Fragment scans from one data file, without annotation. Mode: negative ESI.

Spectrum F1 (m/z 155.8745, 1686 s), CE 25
57.9755 100
155.8740 56
110.9842 2
74.0245 2
99.9257 2
85.0041 1
66.9944 1

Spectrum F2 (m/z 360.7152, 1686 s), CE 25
360.7143 100
126.9043 9
174.9554 1
203.9033 1
247.8933 1

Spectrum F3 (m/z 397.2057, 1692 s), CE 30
397.2049 100
96.9592 3
187.0063 2
146.9224 2
102.9324 1
136.9085 1

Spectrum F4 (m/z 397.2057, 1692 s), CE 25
397.2048 100
187.0063 2
146.9223 1
192.9278 1
96.9589 1

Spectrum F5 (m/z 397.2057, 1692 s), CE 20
397.2048 100
187.0062 2
192.9279 2
146.9223 1

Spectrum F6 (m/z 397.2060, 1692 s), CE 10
397.2050 100
328.9035 1
192.9281 1
187.0063 1
260.9159 1

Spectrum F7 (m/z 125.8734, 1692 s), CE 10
125.8731 100
126.0308 5
125.8991 1
125.0245 1

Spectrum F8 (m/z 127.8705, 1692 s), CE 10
127.8702 100
99.9370 1

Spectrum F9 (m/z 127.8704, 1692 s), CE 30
127.8701 100
99.9369 3
82.0295 1

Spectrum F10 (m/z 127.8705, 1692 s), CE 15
127.8702 100
99.9370 1

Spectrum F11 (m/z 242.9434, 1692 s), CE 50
118.9656 100
146.9606 58
186.8840 10
142.8752 7
162.8383 7
79.9564 6
134.8938 6
125.8721 6
90.9703 5
68.9948 4
78.9581 4
136.8907 4
128.8770 3
204.8948 3
91.9111 3
186.8730 2
184.8756 2
126.8802 2
158.9626 2
127.8694 2
120.9612 2

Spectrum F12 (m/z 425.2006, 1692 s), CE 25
425.1997 100
96.9589 6
367.1580 5
312.8397 4
164.9260 3
174.9549 3
268.8500 2
329.7485 1
190.8721 1
294.8841 1

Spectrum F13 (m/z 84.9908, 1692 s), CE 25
84.9906 100
55.0186 3
64.9785 1

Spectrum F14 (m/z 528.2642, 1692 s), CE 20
528.2630 100
448.3062 6
324.8810 1

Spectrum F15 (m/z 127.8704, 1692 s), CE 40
127.8700 100
99.9369 9
82.0294 2
83.9419 1
61.9882 1
83.9305 1

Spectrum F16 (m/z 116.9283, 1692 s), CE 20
116.9282 100
99.9255 10
73.0292 1

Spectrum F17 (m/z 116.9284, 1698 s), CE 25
116.9283 100
99.9256 36
73.0292 2

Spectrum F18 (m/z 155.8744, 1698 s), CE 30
57.9755 100
155.8740 18
66.9944 8
110.9843 7
99.9257 4
61.9882 2

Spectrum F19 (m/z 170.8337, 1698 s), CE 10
170.8332 100
126.8809 6

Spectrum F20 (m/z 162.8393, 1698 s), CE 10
162.8391 100
118.9927 2
125.8731 1
118.9435 1

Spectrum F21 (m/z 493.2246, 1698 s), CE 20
493.2235 100
395.1884 3
413.1993 2
425.1993 2
401.8080 1
174.9549 1

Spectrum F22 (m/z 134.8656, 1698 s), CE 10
134.8653 100
90.9980 1
90.9246 1

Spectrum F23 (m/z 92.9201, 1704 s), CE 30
90.9042 100
65.0395 39
92.9198 12
65.0143 6
75.0237 4

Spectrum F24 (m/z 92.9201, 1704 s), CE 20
90.9042 100
92.9199 44
65.0394 4
87.9250 3

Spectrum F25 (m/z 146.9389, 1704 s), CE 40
58.9588 100
90.9712 52
56.9431 32
87.9252 25
106.9436 12
118.9661 11
100.9330 10
123.9463 8
61.9882 7
102.9487 6
88.9330 5
72.9381 4
105.9357 3
59.0137 3
103.9199 2
74.9537 2

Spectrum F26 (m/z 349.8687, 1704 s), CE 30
117.9357 100
146.9385 20
103.9201 10
102.9487 10
231.8770 10
259.8719 10
129.9362 9
107.9068 9
259.8109 9
118.9436 8
249.8876 8
87.9250 8
157.9311 8
175.9416 7
115.9490 6
190.9283 5
145.9304 5
265.8824 5
172.8830 4
101.9408 3
114.9489 3
213.8663 3

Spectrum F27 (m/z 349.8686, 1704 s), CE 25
117.9357 100
259.8719 45
249.8876 26
321.8725 24
231.8769 22
277.8825 20
146.9385 18
237.8654 12
259.8111 12
118.9434 10
103.9199 10
107.9067 8
190.9283 7
102.9484 7
293.8774 7
87.9249 7
157.9309 6
162.9332 6
145.9304 6
265.8825 6
129.9359 5
175.9415 5

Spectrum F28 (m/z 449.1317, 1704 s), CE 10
449.1307 100
312.8554 6
351.1632 4
302.8259 2
304.9132 1
172.8669 1
235.9252 1
310.8570 1
96.9591 1
154.9727 1
369.1743 1
381.7798 1
300.8279 1

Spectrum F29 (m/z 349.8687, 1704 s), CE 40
117.9357 100
102.9487 39
146.9385 28
129.9362 27
107.9069 16
259.8106 14
101.9410 12
103.9200 12
115.9491 11
73.9458 10
87.9250 9
203.8818 8
145.9304 7
157.9308 7
118.9433 7
114.9488 6
175.9416 6
113.9410 6
74.9535 5
58.9587 4
123.9461 4
221.8922 3

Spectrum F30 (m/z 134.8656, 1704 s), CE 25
134.8652 100
90.9980 2
92.0253 1
90.9246 1
75.0087 1

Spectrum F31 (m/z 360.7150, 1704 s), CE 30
360.7142 100
126.9042 24
203.9032 5
219.8984 4
208.8209 3
206.8236 3
262.8241 2
162.8380 2
135.9009 2
174.9551 2
117.9348 2
172.8624 2
101.9325 1
170.8680 1
201.7964 1
100.9325 1
199.8502 1
289.7401 1
336.7491 1
207.8239 1
247.8930 1
160.8409 1

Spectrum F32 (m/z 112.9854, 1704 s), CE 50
68.9954 100
68.0011 1

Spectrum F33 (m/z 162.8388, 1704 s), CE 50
162.8388 100
125.8727 74
127.8697 32
107.9066 17
145.8903 11
106.9433 10
75.0027 10
72.9377 7
160.8415 6
79.9567 5
74.9535 5
118.0294 4
119.0496 4
147.0321 3
144.8906 3
91.0181 3
61.9876 3
99.9250 3
103.9194 3
90.9036 3
88.9324 3
143.8643 3

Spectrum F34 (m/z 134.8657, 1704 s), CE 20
134.8653 100
90.9980 2
90.9246 1
92.0253 1
75.0087 1

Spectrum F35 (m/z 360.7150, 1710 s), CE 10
360.7146 100
291.8832 6
291.7927 3
313.7232 2
315.7195 2
162.8383 2
225.8963 2
290.8191 1
199.8502 1
334.8090 1
145.9225 1
174.9552 1
342.8694 1
317.7343 1
316.7276 1
247.8931 1
144.9226 1
216.8529 1
313.8270 1
317.7108 1
333.7324 1
317.8056 1

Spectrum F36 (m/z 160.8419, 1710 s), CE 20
160.8418 100
125.8729 4
141.8679 1

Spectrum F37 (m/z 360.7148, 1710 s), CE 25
360.7141 100
206.8240 10
126.9042 9
208.8208 9
203.9033 6
199.8503 4
315.7198 3
162.8382 3
290.8184 3
135.9010 3
241.7927 3
313.7226 3
234.8196 3
207.8237 3
247.8929 2
174.9548 2
234.7687 2
216.8521 2
219.8979 2
170.8678 2
101.9325 2
201.7960 2

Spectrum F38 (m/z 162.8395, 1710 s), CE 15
162.8391 100
118.9929 4

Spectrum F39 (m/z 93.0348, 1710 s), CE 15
93.0344 100
90.9042 25

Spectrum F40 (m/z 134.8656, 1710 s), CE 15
134.8653 100
90.9980 3
90.9246 2

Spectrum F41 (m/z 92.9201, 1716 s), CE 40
65.0395 100
90.9042 58
75.0239 13
65.0143 11

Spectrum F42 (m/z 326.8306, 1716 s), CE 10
180.8994 100
136.9094 17
190.9282 6
326.8301 5
181.9001 4
182.8963 3
164.8360 3
179.9022 2
281.8553 2
197.8021 2
146.9381 2
252.8297 1
298.7799 1
282.7637 1
282.8388 1
92.9195 1

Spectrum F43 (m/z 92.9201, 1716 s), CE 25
90.9042 100
92.9199 30
65.0395 15
87.9250 4
65.0142 4

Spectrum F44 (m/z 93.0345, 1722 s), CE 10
93.0343 100
90.9041 2

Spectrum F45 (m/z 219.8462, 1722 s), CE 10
219.8455 100
129.8672 6
175.8616 1

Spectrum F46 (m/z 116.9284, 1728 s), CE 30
116.9283 100
99.9255 88
73.0292 2
100.9256 1

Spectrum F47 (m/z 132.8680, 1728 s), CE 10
132.8677 100
87.0449 1
76.9700 1

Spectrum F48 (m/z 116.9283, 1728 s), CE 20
116.9282 100
99.9254 10
73.0291 3

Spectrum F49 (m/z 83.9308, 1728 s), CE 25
83.9306 100
81.0341 1

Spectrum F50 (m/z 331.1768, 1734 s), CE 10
331.1761 100
180.8992 2
182.8963 1
263.1034 1
302.8121 1
194.9237 1
262.8568 1
286.8407 1

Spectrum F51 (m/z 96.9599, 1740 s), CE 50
79.9571 100
96.9598 43
78.9588 14
94.9926 1

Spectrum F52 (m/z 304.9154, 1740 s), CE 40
146.9611 100
174.9561 13
118.9662 11
220.9294 1

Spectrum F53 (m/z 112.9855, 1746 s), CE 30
68.9955 100

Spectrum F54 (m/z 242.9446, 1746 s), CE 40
146.9611 100
118.9661 47
174.9561 2
186.8841 1
82.9291 1
164.8953 1

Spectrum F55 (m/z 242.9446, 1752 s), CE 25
146.9611 100
174.9560 65
118.9662 2
225.1497 2
186.8847 1
181.1598 1
199.1340 1
170.9089 1

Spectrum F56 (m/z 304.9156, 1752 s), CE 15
174.9561 100
304.9142 15
276.9193 2
146.9611 2
158.9785 1

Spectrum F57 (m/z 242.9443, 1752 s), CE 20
174.9559 100
146.9610 42

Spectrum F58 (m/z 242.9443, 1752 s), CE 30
146.9610 100
174.9559 21
118.9660 6

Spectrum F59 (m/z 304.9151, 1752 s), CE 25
174.9559 100
146.9609 36
248.9242 2

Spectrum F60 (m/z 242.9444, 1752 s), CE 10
174.9560 100
146.9610 1
242.9446 1

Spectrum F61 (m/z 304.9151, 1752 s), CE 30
146.9609 100
174.9559 94
248.9242 3
118.9659 2
118.9434 1
220.9292 1

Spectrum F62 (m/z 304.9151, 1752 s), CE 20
174.9559 100
146.9609 9
304.9139 2
276.9191 1
248.9241 1

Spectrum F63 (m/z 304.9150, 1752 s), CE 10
304.9141 100
174.9559 75
276.9191 2
162.9333 1

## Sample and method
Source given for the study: Homo sapiens
Study: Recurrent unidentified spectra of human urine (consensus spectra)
